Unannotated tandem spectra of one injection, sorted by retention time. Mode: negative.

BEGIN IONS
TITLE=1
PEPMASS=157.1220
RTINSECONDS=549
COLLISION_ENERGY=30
75.0073 22
89.0228 4
93.0524 10
96.9747 4
98.9372 21
113.0955 3
113.9247 87
157.1219 100
END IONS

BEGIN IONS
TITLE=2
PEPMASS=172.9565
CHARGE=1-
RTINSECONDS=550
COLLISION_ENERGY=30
154.9458 100
172.9564 20
END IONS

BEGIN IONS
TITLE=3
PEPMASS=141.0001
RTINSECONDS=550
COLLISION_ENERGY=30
75.9946 72
77.0576 89
77.9114 93
83.0345 83
85.0435 69
87.0244 92
87.9099 99
95.8726 86
96.1261 72
96.1333 100
99.0163 72
111.0196 72
116.0596 79
116.9877 76
121.8454 67
128.0535 71
129.1051 96
135.1793 92
137.0013 87
END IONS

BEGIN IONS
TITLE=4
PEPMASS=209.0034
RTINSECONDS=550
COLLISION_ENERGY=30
76.9684 3
126.9997 100
127.0358 6
141.0153 18
191.0552 5
203.1252 3
END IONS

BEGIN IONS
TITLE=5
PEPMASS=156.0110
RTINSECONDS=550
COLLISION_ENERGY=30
78.9718 3
79.9795 4
92.0490 48
156.0110 100
END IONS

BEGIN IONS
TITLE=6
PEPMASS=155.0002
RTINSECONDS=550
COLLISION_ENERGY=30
72.9916 100
75.1272 8
101.9626 11
END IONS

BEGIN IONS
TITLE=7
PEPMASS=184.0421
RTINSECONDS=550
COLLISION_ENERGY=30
76.9684 5
94.9790 3
166.0312 8
166.0853 1
182.0266 3
184.0422 100
END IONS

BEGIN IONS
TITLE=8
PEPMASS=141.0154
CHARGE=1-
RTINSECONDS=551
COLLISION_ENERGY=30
74.2155 95
78.0057 100
91.3013 96
END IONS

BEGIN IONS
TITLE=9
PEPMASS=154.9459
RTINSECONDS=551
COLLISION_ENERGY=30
72.9915 15
73.0281 2
94.9792 1
108.0008 1
154.9458 100
END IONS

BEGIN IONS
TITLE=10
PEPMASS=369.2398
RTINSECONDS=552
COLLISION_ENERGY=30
72.9858 97
111.6743 84
123.0372 87
254.9062 100
END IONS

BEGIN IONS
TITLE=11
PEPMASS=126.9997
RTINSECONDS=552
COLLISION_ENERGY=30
88.5386 100
89.8421 84
92.6394 95
END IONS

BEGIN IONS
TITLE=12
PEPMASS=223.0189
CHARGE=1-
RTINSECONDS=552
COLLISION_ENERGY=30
99.0047 4
141.0154 100
END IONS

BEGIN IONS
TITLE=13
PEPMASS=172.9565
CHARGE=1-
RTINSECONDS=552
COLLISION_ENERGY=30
154.9459 100
172.9565 21
END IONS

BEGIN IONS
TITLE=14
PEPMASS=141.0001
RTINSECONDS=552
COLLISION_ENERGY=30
81.9133 75
83.9555 93
84.9192 77
89.0195 83
90.0169 89
94.1004 88
95.0408 87
96.0753 95
99.9110 82
99.9324 90
102.9273 80
104.1077 91
105.0130 94
111.9267 92
111.9362 100
112.0067 93
118.9172 79
129.8984 96
129.9827 87
END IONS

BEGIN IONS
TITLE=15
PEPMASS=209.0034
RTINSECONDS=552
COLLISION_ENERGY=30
76.9686 6
84.9891 3
126.9998 100
127.0365 5
141.0160 20
172.9564 4
203.1171 4
END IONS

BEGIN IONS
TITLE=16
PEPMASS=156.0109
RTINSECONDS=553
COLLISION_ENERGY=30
78.9718 3
79.9795 3
92.0490 46
156.0110 100
END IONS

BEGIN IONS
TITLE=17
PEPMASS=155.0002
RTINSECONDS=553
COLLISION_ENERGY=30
72.2871 9
72.9916 100
108.3977 10
108.7769 9
117.2931 11
END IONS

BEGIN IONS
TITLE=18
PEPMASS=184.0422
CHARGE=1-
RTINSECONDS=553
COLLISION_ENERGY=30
76.9684 6
94.9790 3
166.0313 11
182.0261 1
184.0421 100
END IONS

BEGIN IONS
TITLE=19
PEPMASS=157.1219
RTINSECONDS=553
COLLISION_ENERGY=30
75.0072 24
89.0228 11
93.0525 9
98.9378 24
113.9248 100
157.1218 97
END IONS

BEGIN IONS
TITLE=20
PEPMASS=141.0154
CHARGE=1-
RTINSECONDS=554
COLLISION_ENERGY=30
73.9929 62
78.9581 66
79.0932 74
80.0020 67
80.0071 77
86.0073 72
92.1212 78
98.8524 82
103.0297 82
104.8850 100
110.9150 83
110.9419 71
117.9103 73
123.9038 83
127.0428 75
128.0453 80
135.1246 69
END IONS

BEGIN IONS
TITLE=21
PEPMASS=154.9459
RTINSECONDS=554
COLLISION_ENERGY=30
72.9915 14
154.9459 100
END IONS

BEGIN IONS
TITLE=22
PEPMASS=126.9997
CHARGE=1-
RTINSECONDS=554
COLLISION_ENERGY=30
94.4407 100
END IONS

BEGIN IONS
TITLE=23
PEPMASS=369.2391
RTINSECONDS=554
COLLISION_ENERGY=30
82.3940 91
95.6163 90
117.0380 93
136.5190 100
178.6888 95
END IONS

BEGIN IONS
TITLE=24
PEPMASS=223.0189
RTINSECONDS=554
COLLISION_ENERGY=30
99.0049 5
141.0153 100
141.0505 3
END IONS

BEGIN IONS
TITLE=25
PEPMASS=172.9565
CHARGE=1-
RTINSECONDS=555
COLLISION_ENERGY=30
154.9458 100
172.9565 20
END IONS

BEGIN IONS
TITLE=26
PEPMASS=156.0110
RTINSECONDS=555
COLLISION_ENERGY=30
78.9716 1
79.9795 3
92.0490 46
156.0110 100
END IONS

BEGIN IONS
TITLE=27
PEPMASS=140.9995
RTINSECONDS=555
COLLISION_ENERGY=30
115.4578 100
122.2712 96
END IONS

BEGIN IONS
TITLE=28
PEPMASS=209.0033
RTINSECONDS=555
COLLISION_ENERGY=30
76.9684 5
126.9997 100
127.0367 4
141.0154 25
166.9820 4
191.0555 4
END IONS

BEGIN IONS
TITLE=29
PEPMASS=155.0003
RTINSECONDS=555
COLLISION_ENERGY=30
72.8887 10
72.9915 100
73.0277 13
92.0490 13
END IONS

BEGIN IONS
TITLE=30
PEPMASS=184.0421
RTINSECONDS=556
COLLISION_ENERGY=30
76.9685 6
89.9747 1
94.9790 4
153.9941 1
166.0316 10
182.0258 2
184.0422 100
END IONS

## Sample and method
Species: Homo sapiens
MS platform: Thermo Q Exactive Plus Orbitrap
This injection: time: time point 6; material: jejunum lumen supernatant; method: CSH, negative mode; factor: Time point 6
Dataset: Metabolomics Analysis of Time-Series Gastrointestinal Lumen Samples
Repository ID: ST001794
